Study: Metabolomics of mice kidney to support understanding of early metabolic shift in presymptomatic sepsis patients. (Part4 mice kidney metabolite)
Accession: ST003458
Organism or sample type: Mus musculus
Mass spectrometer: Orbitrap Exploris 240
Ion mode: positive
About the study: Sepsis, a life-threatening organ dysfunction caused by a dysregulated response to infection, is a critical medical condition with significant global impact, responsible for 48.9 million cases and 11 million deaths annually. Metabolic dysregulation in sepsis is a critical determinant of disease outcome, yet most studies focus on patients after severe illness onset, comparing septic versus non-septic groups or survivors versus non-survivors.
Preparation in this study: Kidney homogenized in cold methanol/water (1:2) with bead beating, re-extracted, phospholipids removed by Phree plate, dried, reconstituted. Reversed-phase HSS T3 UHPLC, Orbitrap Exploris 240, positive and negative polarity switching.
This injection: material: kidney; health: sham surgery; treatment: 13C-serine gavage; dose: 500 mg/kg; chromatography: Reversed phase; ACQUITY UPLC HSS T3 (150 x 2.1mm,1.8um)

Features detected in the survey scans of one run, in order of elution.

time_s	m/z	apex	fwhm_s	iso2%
157	201.087	4.9e5	5	3
158	304.150	5.4e5	5	-
158	259.092	4.1e5	3	-
158	286.140	2.8e5	5	-
158	152.032	2.8e5	4	-
158	229.975	2.3e5	6	11
160	269.161	3.6e5	5	-
160	306.159	7.5e5	5	5
160	86.096	2.0e5	6	-
162	74.096	2.1e5	10	-
163	218.139	1.2e6	5	-
163	304.162	2.3e5	5	-
165	117.959	1.4e6	24	-
165	89.964	6.7e5	13	-
165	229.155	3.3e5	6	-
166	80.049	4.0e5	22	-
167	269.161	6.5e5	5	-
167	88.076	2.3e5	15	-
169	309.138	7.0e5	5	4
169	188.074	4.0e5	5	4
170	146.092	2.4e5	5	-
172	115.039	7.9e5	5	-
172	85.028	6.1e5	5	-
172	73.028	4.0e5	5	-
172	182.102	3.4e5	5	-
172	97.028	2.4e5	4	-
172	74.096	2.2e5	51	-
172	69.033	2.1e5	5	-
172	265.001	1.9e5	5	12
172	80.049	4.2e5	4	-
172	248.124	2.9e5	6	-
173	84.044	2.9e5	60	-
176	89.964	7.0e5	8	-
176	139.050	2.5e5	5	-
177	239.103	2.6e5	5	-
181	118.086	8.8e5	12	-
181	69.045	4.7e5	83	-
181	166.086	3.6e5	5	-
185	117.959	1.3e6	12	-
185	72.081	4.9e5	3	-
187	117.959	1.5e6	34	-
187	89.964	7.1e5	8	-
187	204.087	4.7e5	5	-
187	186.076	2.0e5	5	-
189	118.086	8.9e5	8	-
190	212.113	4.6e5	5	-
190	163.060	3.1e5	5	3
190	217.068	3.0e5	5	-
191	162.076	5.3e5	5	15
196	118.086	8.9e5	6	-
196	89.964	7.5e5	24	-
196	306.159	5.5e5	5	5
196	135.969	3.9e5	83	-
199	191.103	6.0e5	5	-
201	112.050	3.3e5	5	-
201	278.117	3.3e5	5	-
202	251.106	4.4e5	5	4
203	118.086	8.3e5	6	-
207	263.889	2.1e5	81	-
209	389.214	2.0e5	5	-
210	118.086	8.6e5	8	-
210	246.145	7.3e5	5	-
212	201.087	2.4e5	5	-
213	72.081	2.2e5	6	-
213	205.118	2.1e5	5	-
214	175.108	6.0e5	5	3
214	107.070	2.0e5	7	-
215	259.165	2.2e5	6	4
216	89.964	7.4e5	5	-
217	118.086	8.4e5	7	-
217	221.113	2.7e5	5	-
220	176.972	2.0e5	136	-
221	117.959	1.4e6	8	-
221	264.873	2.7e5	82	-
222	89.964	7.3e5	8	-
222	317.193	2.5e5	6	-
224	118.086	8.2e5	8	-
227	132.102	1.1e6	2	-
227	246.145	1.1e6	6	1
227	86.096	1.1e6	2	-
227	87.044	4.4e5	4	-
229	351.158	8.4e5	6	4
229	80.049	4.6e5	70	-
230	232.027	3.9e5	5	10
230	69.070	3.0e5	5	-
232	116.107	6.5e5	6	-
232	247.140	2.8e5	6	-
233	118.086	8.3e5	3	-
234	117.959	1.3e6	4	-
234	218.139	8.4e5	7	-
235	84.044	2.3e5	16	-
235	74.096	2.0e5	25	-
237	89.964	7.0e5	9	-
237	232.129	2.2e5	6	-
240	117.959	1.3e6	12	-
240	290.182	2.4e5	6	-
242	242.089	5.7e5	6	10
242	477.391	2.2e5	3	-
242	189.123	1.5e6	5	-
242	303.119	6.8e5	7	3
243	95.153	1.3e6	5	2
243	191.103	3.9e5	5	-
244	140.152	2.8e5	5	-
244	94.147	1.8e5	5	-
245	361.172	1.8e5	6	-
246	118.086	1.1e6	16	-
246	89.964	6.2e5	4	-
247	168.065	1.8e6	6	-
247	69.045	5.3e5	10	-
247	74.096	2.0e5	4	-
248	80.049	6.0e5	6	-
249	117.959	1.2e6	10	-
249	162.956	1.8e5	113	-
250	73.969	2.9e5	40	-
250	384.188	2.6e5	5	-
251	345.225	5.7e5	5	-
252	87.100	1.3e6	5	-
252	232.027	1.2e6	5	9
252	448.210	7.3e5	4	-
252	317.116	7.2e5	4	18
252	447.203	5.9e5	5	-
252	763.311	3.9e5	4	26
252	578.297	3.7e5	4	-
252	363.121	3.7e5	4	-
252	502.130	3.2e5	4	-
252	154.084	2.6e5	5	-
252	894.406	2.3e5	4	22
252	317.182	2.1e5	5	-
252	475.169	2.0e5	4	-
252	474.666	1.9e5	4	19
253	74.096	2.8e5	5	-
253	260.161	2.0e5	3	-
254	221.095	6.5e5	5	-
254	246.079	3.0e5	3	-
254	237.090	2.9e5	4	-
254	143.081	3.4e5	3	-
255	138.043	4.6e5	3	-
256	268.140	1.2e6	4	-
256	69.045	4.5e5	3	-
256	143.118	4.1e5	3	-
256	74.096	3.3e5	8	-
256	141.059	4.0e5	4	-
256	355.173	3.5e5	3	-
257	138.043	1.2e6	3	-
257	140.056	9.7e5	3	-
257	175.002	9.6e5	4	7
257	90.055	5.4e5	4	-
257	208.640	5.2e5	4	-
257	236.971	4.4e5	4	-
257	132.065	2.5e5	3	-
257	373.009	2.3e5	3	-
257	389.240	2.1e5	3	-
258	331.209	2.0e5	3	-
258	215.103	1.9e5	3	-
258	104.107	2.1e5	63	-
259	117.959	1.1e6	73	-
259	118.086	1.0e6	10	-
259	351.159	7.9e5	3	-
259	243.145	2.2e5	2	-
260	335.006	4.5e5	4	41
260	69.045	5.1e5	13	-
260	181.026	2.1e5	3	-
261	319.140	2.5e5	4	-
261	345.250	2.2e5	2	-
261	503.282	2.0e5	2	-
261	310.151	1.9e5	3	-
261	354.115	1.8e5	3	-
262	146.118	3.9e5	8	-
263	206.048	1.0e6	4	-
263	152.107	4.6e5	7	-
263	84.044	2.5e5	17	-
263	121.040	1.9e5	3	-
263	262.129	1.3e6	3	-
263	112.050	1.2e6	3	-
263	167.091	5.1e5	10	-
263	200.128	3.1e5	3	-
263	244.159	3.0e5	3	-
264	246.145	1.7e6	3	-
264	403.230	9.9e5	3	-
264	264.101	8.7e5	3	-
264	189.073	7.9e5	8	-
264	217.118	6.8e5	4	-
264	228.134	6.4e5	3	-
264	229.118	5.6e5	3	-
264	269.113	3.1e5	3	-
264	347.229	2.2e5	3	-
264	201.123	1.9e5	3	-
265	318.120	1.1e6	3	-
265	147.044	8.7e5	3	-
265	282.006	5.4e5	3	-
265	119.049	5.0e5	3	-
265	252.150	4.7e5	2	-
265	204.063	4.3e5	3	-
265	319.161	3.9e5	3	-
265	227.102	2.4e5	6	-
265	417.074	2.2e5	3	-
265	289.151	5.2e5	3	-
265	387.217	3.0e5	3	-
265	388.256	2.9e5	2	-
266	205.118	9.1e5	3	-
